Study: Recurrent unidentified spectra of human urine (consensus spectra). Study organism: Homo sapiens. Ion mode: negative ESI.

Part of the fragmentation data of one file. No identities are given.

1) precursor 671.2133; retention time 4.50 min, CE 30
m/z	相対強度
326.087	57
216.908	17
175.023	34
150.054	22
113.023	119
96.958	999
95.012	14
85.028	21

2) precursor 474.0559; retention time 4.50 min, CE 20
m/z	相対強度
427.967	23
426.966	15
394.736	14
323.907	42
322.916	54
270.828	85
207.895	16
205.897	21
164.894	35
96.959	999

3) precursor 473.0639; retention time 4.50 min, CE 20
m/z	相対強度
437.035	13
225.088	332
181.098	11
172.991	999
93.034	11

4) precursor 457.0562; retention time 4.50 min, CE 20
m/z	相対強度
457.055	999
439.045	18
377.098	31
359.088	26
317.077	124
315.098	24
259.072	77
252.842	28
216.908	104
96.959	886

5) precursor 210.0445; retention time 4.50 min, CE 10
m/z	相対強度
210.044	999
209.057	5

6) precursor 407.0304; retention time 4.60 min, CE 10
m/z	相対強度
407.029	999
327.072	34
277.980	11
254.982	8
230.997	413
151.041	6

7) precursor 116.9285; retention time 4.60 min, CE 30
m/z	相対強度
116.928	999
100.926	20
99.925	825
73.029	24
71.050	24
59.013	12

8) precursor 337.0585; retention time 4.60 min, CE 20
m/z	相対強度
337.059	235
322.031	21
301.081	390
283.070	27
279.099	999
261.088	20
208.038	23
181.992	23
145.062	228
113.024	20

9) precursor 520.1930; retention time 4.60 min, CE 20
m/z	相対強度
520.192	626
355.090	11
301.081	999
279.099	927
249.008	18
218.104	257
172.991	19
145.062	27
88.040	18

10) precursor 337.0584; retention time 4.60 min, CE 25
m/z	相対強度
337.060	52
301.081	364
283.070	96
279.099	999
261.088	43
208.038	46
181.992	28
145.062	943
133.029	38
113.024	29

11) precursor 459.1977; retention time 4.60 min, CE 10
m/z	相対強度
459.196	999
279.098	6
218.103	21
172.991	8

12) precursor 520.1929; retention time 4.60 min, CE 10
m/z	相対強度
520.192	999
301.081	27
279.099	25
218.103	9

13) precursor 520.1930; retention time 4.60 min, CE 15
m/z	相対強度
520.192	999
475.161	7
355.090	5
301.081	266
279.099	239
218.103	72
172.991	6

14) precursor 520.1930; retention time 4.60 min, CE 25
m/z	相対強度
520.192	132
301.081	995
283.070	29
280.102	11
279.099	999
261.088	11
249.008	11
218.104	270
145.062	125
88.040	43

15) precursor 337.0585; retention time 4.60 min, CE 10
m/z	相対強度
337.058	999
301.081	117
292.027	9
279.099	133
190.928	10

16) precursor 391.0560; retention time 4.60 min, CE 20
m/z	相対強度
391.057	20
310.821	35
301.176	42
271.828	21
271.014	17
270.828	789
194.926	16
96.959	999

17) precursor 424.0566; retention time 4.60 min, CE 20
m/z	相対強度
271.056	14
253.046	22
232.873	10
96.959	999

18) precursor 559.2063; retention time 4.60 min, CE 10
m/z	相対強度
559.206	16
279.099	999

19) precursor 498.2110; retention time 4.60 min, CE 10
m/z	相対強度
498.212	10
280.102	12
279.099	999
218.103	60

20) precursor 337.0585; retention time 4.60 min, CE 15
m/z	相対強度
337.058	999
322.031	14
319.047	11
301.081	546
292.027	20
279.099	984
190.928	10
181.992	14
145.062	45
113.024	17

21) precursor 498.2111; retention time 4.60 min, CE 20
m/z	相対強度
280.102	11
279.099	999
218.103	60
145.062	68

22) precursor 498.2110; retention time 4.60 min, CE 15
m/z	相対強度
280.102	11
279.099	999
218.103	58
145.062	15

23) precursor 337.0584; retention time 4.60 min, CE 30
m/z	相対強度
301.081	121
283.070	91
279.099	274
261.088	21
208.038	42
145.062	999
133.029	48
127.051	45
113.024	21
102.937	21

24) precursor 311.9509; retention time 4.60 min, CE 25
m/z	相対強度
181.992	999
180.053	41
78.986	10

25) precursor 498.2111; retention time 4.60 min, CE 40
m/z	相対強度
317.046	18
289.028	17
279.099	131
218.103	26
146.082	14
145.062	999
133.029	40
128.035	18
127.051	71
88.040	33

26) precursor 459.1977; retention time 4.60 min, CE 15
m/z	相対強度
459.196	999
329.133	8
307.067	8
279.099	11
218.103	175
181.992	7
172.991	13
152.046	7
88.040	5

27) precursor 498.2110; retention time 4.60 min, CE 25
m/z	相対強度
333.018	13
279.099	999
261.088	20
218.103	66
145.062	260

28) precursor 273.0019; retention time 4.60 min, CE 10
m/z	相対強度
273.001	999
271.010	5
226.988	16
193.044	17

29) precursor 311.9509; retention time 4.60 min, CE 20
m/z	相対強度
311.950	13
222.045	10
181.992	999
180.053	47
167.032	11

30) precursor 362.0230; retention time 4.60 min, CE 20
m/z	相対強度
282.828	14
264.054	11
241.849	12
96.959	999

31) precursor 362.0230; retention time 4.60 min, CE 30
m/z	相対強度
263.963	11
241.849	16
96.959	999

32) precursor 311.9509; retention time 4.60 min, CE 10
m/z	相対強度
311.950	719
222.046	12
181.992	999
167.032	15

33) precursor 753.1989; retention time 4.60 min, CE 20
m/z	相対強度
753.196	18
709.206	10
463.104	100
462.101	999
370.053	38
78.957	10

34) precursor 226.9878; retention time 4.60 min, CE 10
m/z	相対強度
226.987	999
208.977	31
201.008	995
183.114	27
181.072	75
180.913	83
159.066	32
158.979	32
141.001	76
98.025	38

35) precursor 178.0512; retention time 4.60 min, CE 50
m/z	相対強度
162.056	168
149.060	93
134.023	148
116.939	149
115.951	106
114.951	111
113.926	163
98.955	313
97.931	613
96.960	999

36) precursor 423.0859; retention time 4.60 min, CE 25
m/z	相対強度
355.090	23
343.067	31
246.992	16
218.103	11
181.992	999
179.057	47
167.035	11
160.893	12
113.024	11

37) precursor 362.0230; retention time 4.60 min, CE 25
m/z	相対強度
282.828	13
263.963	14
241.850	19
96.959	999

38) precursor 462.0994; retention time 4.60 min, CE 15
m/z	相対強度
462.093	84
418.102	18
279.099	81
181.992	999

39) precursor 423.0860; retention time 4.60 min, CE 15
m/z	相対強度
423.084	283
355.090	85
343.067	18
279.099	12
246.992	22
218.103	11
181.992	999

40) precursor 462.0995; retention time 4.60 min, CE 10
m/z	相対強度
462.093	145
279.099	90
181.992	999

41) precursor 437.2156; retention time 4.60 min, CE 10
m/z	相対強度
437.215	39
218.103	999

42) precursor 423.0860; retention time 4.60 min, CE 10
m/z	相対強度
423.084	999
355.090	78
343.068	6
279.099	23
246.992	13
218.104	7
181.992	556

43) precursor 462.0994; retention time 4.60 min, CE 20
m/z	相対強度
462.093	46
418.102	30
318.049	14
279.099	70
181.992	999

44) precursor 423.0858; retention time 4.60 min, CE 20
m/z	相対強度
423.084	46
355.090	53
343.067	29
246.992	20
218.104	10
181.992	999
179.057	24

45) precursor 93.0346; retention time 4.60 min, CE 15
m/z	相対強度
93.035	999

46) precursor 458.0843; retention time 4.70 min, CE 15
m/z	相対強度
458.083	999
412.148	19
371.051	84
339.079	35
172.991	9

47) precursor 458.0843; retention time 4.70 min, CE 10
m/z	相対強度
458.083	999
412.148	17
371.051	8
172.991	5

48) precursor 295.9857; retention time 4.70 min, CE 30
m/z	相対強度
227.997	999
216.028	500
203.002	40
198.017	71
167.028	100
148.040	607
121.029	33
118.942	50
96.960	44
80.965	50

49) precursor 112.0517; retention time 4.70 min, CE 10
m/z	相対強度
112.051	999
112.015	17

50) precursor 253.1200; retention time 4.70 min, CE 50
m/z	相対強度
172.885	310
170.890	33
154.913	21
152.917	25
124.040	266
96.959	19
95.032	38
94.029	999
92.928	41
66.034	113

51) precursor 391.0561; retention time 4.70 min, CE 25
m/z	相対強度
310.821	54
301.176	22
272.022	18
271.828	38
271.014	27
270.828	999
249.834	16
247.839	14
229.155	23
96.959	945

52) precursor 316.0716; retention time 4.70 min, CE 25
m/z	相対強度
270.828	11
236.851	15
218.885	66
217.897	11
196.885	12
96.959	999

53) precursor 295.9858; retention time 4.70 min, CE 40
m/z	相対強度
227.997	223
216.028	180
198.017	118
172.038	63
149.048	72
148.040	999
121.029	61
118.942	49
96.960	33
80.965	48

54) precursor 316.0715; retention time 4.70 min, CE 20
m/z	相対強度
236.851	21
218.903	17
218.885	72
216.909	13
196.885	17
96.959	999

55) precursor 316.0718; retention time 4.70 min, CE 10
m/z	相対強度
316.069	16
236.852	12
218.904	22
218.885	40
216.909	17
196.885	11
96.960	999

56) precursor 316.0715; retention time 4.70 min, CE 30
m/z	相対強度
236.851	10
218.884	70
217.897	13
96.959	999

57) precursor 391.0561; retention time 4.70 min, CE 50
m/z	相対強度
270.828	445
254.856	30
249.834	44
247.838	35
224.877	98
206.866	120
185.892	24
152.917	25
96.959	999
79.956	29

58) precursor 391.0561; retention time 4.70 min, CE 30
m/z	相対強度
310.821	35
310.797	21
271.828	23
271.014	20
270.828	825
254.856	18
249.833	27
247.838	31
229.155	38
96.959	999

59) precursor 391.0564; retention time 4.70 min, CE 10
m/z	相対強度
391.055	55
301.177	15
270.828	141
194.927	17
96.960	999

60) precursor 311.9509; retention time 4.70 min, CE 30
m/z	相対強度
207.022	11
181.992	999
180.053	60
167.033	10
165.042	20

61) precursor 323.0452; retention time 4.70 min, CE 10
m/z	相対強度
323.044	999
304.804	16
243.087	5
242.850	28
233.012	18
232.874	18
195.066	33
96.960	29

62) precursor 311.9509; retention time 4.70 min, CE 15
m/z	相対強度
311.950	110
222.046	13
181.992	999
180.053	26
167.032	13

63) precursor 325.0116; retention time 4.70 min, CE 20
m/z	相対強度
325.010	75
297.016	29
279.004	31
267.096	23
195.052	999
113.024	22
112.985	13

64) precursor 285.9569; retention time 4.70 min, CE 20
m/z	相対強度
285.954	14
249.979	67
227.997	999
218.103	65
206.082	31
148.040	27
146.025	16
96.960	39
88.040	23
80.965	24

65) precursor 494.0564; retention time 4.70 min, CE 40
m/z	相対強度
307.007	407
289.981	999
261.986	117
261.002	171
212.965	586
206.028	159
188.035	410
172.040	115
129.013	136
111.986	124

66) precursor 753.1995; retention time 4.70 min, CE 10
m/z	相対強度
753.197	414
463.105	95
462.101	999
370.054	17

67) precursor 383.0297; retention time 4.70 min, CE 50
m/z	相対強度
302.808	61
125.023	57
113.023	49
97.028	36
96.959	999
85.029	75
80.964	341
71.013	40
69.034	47
59.013	44

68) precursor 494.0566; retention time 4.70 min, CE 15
m/z	相対強度
494.055	10
449.052	18
448.050	999
307.007	55

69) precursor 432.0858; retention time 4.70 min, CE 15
m/z	相対強度
432.083	40
387.082	18
386.079	999
364.097	28
342.090	11
320.108	68
245.037	163
223.055	227
206.028	19

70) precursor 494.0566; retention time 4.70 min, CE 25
m/z	相対強度
448.050	635
431.023	59
387.034	36
316.947	19
314.948	33
307.007	999
289.981	185
223.055	33
212.965	68
188.035	70

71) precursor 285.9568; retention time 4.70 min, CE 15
m/z	相対強度
285.956	65
249.979	76
241.949	14
227.997	999
218.103	76

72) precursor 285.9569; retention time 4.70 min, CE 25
m/z	相対強度
249.980	33
241.949	12
227.997	999
218.104	50
206.082	33
148.040	123
146.025	16
96.960	54
88.040	40
80.965	39

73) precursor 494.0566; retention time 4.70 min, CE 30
m/z	相対強度
448.050	196
431.023	42
387.034	40
307.007	999
289.981	472
261.002	34
223.055	52
212.965	193
206.028	43
188.035	178

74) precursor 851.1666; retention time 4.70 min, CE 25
m/z	相対強度
463.104	102
462.100	999
370.053	17
282.037	14
216.908	12
96.958	141
78.957	27

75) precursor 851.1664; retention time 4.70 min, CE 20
m/z	相対強度
753.196	20
560.068	11
463.104	101
462.100	999
388.054	18
370.053	15
216.908	10
96.958	115

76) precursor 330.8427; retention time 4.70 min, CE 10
m/z	相対強度
330.842	999
240.875	5
232.874	9

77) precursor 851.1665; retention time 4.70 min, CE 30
m/z	相対強度
463.104	104
462.100	999
370.053	20
361.052	27
290.086	35
282.037	36
259.021	39
216.907	15
96.958	209
78.957	193

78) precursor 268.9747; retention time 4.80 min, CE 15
m/z	相対強度
268.974	999
251.010	32
224.984	310
201.994	11
161.022	80
121.029	14
80.965	19

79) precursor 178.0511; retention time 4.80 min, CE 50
m/z	相対強度
132.045	75
115.951	121
114.951	123
113.926	160
103.919	74
98.955	323
97.931	637
96.960	999
95.951	55
79.957	153

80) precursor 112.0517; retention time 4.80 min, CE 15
m/z	相対強度
112.051	999
68.002	8

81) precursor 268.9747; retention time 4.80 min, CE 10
m/z	相対強度
268.974	999
251.010	23
224.984	64
161.022	8

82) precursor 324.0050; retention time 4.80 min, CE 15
m/z	相対強度
324.004	94
277.999	999
195.052	16
194.046	22

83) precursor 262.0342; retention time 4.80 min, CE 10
m/z	相対強度
262.034	299
216.028	208
194.046	999
162.023	18
100.004	36

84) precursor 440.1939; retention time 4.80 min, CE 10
m/z	相対強度
440.193	999
96.959	7

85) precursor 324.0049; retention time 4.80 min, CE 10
m/z	相対強度
324.004	598
277.999	999

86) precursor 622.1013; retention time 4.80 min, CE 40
m/z	相対強度
427.046	202
383.056	637
365.046	999
357.077	141
339.067	866
337.051	199
333.004	188
321.056	367
307.025	519
250.004	217

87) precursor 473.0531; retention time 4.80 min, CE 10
m/z	相対強度
473.052	999
454.231	5
429.074	6
427.046	189
353.031	6
277.998	36

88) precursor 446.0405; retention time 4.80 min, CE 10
m/z	相対強度
446.039	999
355.940	20
250.983	8
249.979	14
229.001	30
227.997	299
195.052	318
194.046	8

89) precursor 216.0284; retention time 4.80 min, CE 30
m/z	相対強度
176.035	25
175.027	109
149.048	300
148.040	999
136.077	36
132.045	506
121.029	112
120.022	258
116.072	26
98.025	83

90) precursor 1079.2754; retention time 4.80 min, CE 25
m/z	相対強度
981.304	19
760.214	24
716.224	75
603.196	18
602.192	147
161.043	36
128.033	33
113.022	63
96.958	999
79.955	27

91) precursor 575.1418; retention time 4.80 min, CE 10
m/z	相対強度
575.140	560
476.765	14
216.908	36
96.959	999

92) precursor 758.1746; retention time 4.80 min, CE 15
m/z	相対強度
227.997	999

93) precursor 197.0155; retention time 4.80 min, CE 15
m/z	相対強度
197.015	999
181.992	69
180.013	309
179.035	5
164.035	28
155.005	22
153.997	7
151.061	7

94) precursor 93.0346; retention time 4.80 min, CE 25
m/z	相対強度
93.034	999
65.040	29

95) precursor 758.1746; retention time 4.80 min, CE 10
m/z	相対強度
227.997	999

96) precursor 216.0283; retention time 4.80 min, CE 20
m/z	相対強度
216.028	720
190.049	424
176.035	277
175.027	294
150.056	82
149.048	717
148.040	999
132.045	524
121.029	201
98.025	117

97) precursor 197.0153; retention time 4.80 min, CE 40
m/z	相対強度
181.992	45
180.012	632
164.989	999
153.997	87
149.012	34
138.002	51
136.994	76
134.025	30
122.025	136
63.962	47

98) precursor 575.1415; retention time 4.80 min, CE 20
m/z	相対強度
476.897	10
245.842	15
216.908	21
96.959	999

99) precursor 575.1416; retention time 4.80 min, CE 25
m/z	相対強度
246.850	13
245.842	17
216.908	19
96.959	999
79.956	11

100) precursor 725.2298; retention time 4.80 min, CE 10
m/z	相対強度
530.171	25
529.168	999
308.078	44
195.052	159
113.024	13
